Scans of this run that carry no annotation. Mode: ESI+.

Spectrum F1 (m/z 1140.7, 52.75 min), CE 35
879.5 (0.022)
914.7 (0.022)
1010.6 (0.055)
1053.6 (0.036)
1054.6 (0.036)
1081.6 (1.000)
1082.6 (0.605)
1083.7 (0.222)
1084.7 (0.083)
1111.5 (0.030)
1121.7 (0.419)
1122.7 (0.262)
1123.8 (0.130)
1124.8 (0.026)

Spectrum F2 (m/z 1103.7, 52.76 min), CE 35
339.3 (0.066)
485.5 (0.154)
486.4 (0.105)
504.3 (0.054)
536.3 (0.052)
607.4 (0.134)
608.4 (0.040)
632.4 (0.059)
647.3 (0.217)
648.3 (0.086)
649.4 (0.039)
665.3 (1.000)
666.4 (0.364)
667.5 (0.123)
745.3 (0.048)
834.6 (0.052)
859.3 (0.065)
860.4 (0.047)
891.7 (0.082)
892.5 (0.124)
893.3 (0.073)
894.3 (0.048)
1043.5 (0.347)
1044.6 (0.302)
1045.6 (0.049)
1083.7 (0.227)
1084.7 (0.177)
1085.8 (0.042)

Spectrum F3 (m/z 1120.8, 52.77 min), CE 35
375.3 (0.052)
487.6 (0.099)
561.9 (0.067)
570.4 (0.083)
665.4 (0.536)
666.4 (0.803)
667.2 (0.095)
810.7 (0.165)
820.6 (0.040)
835.3 (0.049)
860.4 (0.075)
879.6 (0.065)
893.6 (0.329)
964.6 (0.067)
987.7 (0.047)
1010.6 (0.141)
1044.3 (0.577)
1078.5 (0.076)
1083.9 (0.106)
1084.7 (0.284)
1085.6 (0.088)
1087.1 (0.089)
1088.3 (0.051)
1093.6 (0.159)
1094.6 (0.098)
1101.8 (0.258)
1102.6 (1.000)
1103.6 (0.150)

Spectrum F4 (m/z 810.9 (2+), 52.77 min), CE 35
308.3 (0.031)
456.3 (0.036)
666.1 (0.167)
666.9 (0.053)
671.4 (0.072)
680.1 (0.625)
681.1 (0.093)
682.3 (0.025)
722.7 (0.163)
723.8 (0.036)
727.6 (0.026)
728.2 (0.036)
736.6 (1.000)
737.6 (0.206)
788.0 (0.093)
789.1 (0.049)
793.3 (0.075)
794.1 (0.034)
795.5 (0.022)
994.5 (0.032)
1065.0 (0.022)
1065.7 (0.081)
1066.7 (0.039)
1164.5 (0.213)
1165.6 (0.144)
1166.7 (0.127)
1221.6 (0.130)
1222.7 (0.049)

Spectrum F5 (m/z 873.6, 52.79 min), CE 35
533.4 (0.546)
534.3 (0.201)
535.3 (0.035)
592.4 (0.169)
593.4 (1.000)
594.4 (0.350)
595.3 (0.079)

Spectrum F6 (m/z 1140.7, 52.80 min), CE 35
914.6 (0.024)
1010.7 (0.032)
1011.6 (0.061)
1053.7 (0.037)
1054.6 (0.020)
1081.0 (0.087)
1081.7 (1.000)
1082.6 (0.700)
1083.6 (0.223)
1084.7 (0.063)
1111.7 (0.031)
1121.7 (0.390)
1122.6 (0.255)
1123.7 (0.128)
1124.8 (0.031)

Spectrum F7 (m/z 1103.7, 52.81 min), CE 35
339.2 (0.073)
485.6 (0.159)
486.3 (0.135)
487.2 (0.029)
504.3 (0.056)
536.3 (0.038)
607.3 (0.131)
608.4 (0.038)
632.3 (0.053)
647.4 (0.207)
648.5 (0.084)
665.3 (1.000)
666.3 (0.413)
667.3 (0.117)
668.5 (0.029)
745.4 (0.026)
834.3 (0.056)
859.1 (0.025)
859.9 (0.026)
891.4 (0.037)
892.4 (0.139)
893.4 (0.078)
1043.4 (0.405)
1044.5 (0.211)
1045.6 (0.075)
1083.6 (0.211)
1084.6 (0.127)
1085.6 (0.031)

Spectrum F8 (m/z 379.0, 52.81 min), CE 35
310.0 (1.000)
311.0 (0.121)
312.0 (0.264)

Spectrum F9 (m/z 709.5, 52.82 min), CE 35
317.3 (0.025)
318.3 (0.021)
349.4 (0.022)
503.4 (0.020)
522.4 (0.022)
595.7 (0.558)
596.6 (0.521)
597.6 (1.000)
598.5 (0.239)
599.2 (0.028)

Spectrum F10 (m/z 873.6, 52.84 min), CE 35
533.4 (0.537)
534.4 (0.206)
535.4 (0.044)
592.4 (0.188)
593.4 (1.000)
594.4 (0.363)
595.4 (0.070)

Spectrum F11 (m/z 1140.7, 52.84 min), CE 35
1010.6 (0.062)
1011.6 (0.022)
1053.7 (0.031)
1054.6 (0.025)
1081.6 (1.000)
1082.7 (0.564)
1083.7 (0.239)
1084.9 (0.075)
1121.6 (0.390)
1122.7 (0.194)
1123.7 (0.100)
1124.7 (0.023)

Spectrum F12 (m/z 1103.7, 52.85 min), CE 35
339.3 (0.050)
391.5 (0.037)
485.5 (0.104)
486.4 (0.134)
504.5 (0.041)
536.2 (0.074)
598.4 (0.049)
607.3 (0.106)
647.4 (0.268)
648.4 (0.098)
649.4 (0.040)
665.3 (1.000)
666.3 (0.301)
667.5 (0.083)
745.6 (0.051)
834.5 (0.075)
859.5 (0.036)
873.8 (0.045)
875.7 (0.035)
892.3 (0.171)
893.4 (0.065)
1043.5 (0.286)
1044.4 (0.238)
1045.5 (0.099)
1077.7 (0.046)
1083.7 (0.227)
1084.7 (0.141)
1085.9 (0.065)

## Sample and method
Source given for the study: Solanum melongena
Mass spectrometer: LTQ-FT (Thermo Fisher Scientific)
Sample: cultivar: Senryounigou; tissue: fruit; organism: Solanum melongena
Study: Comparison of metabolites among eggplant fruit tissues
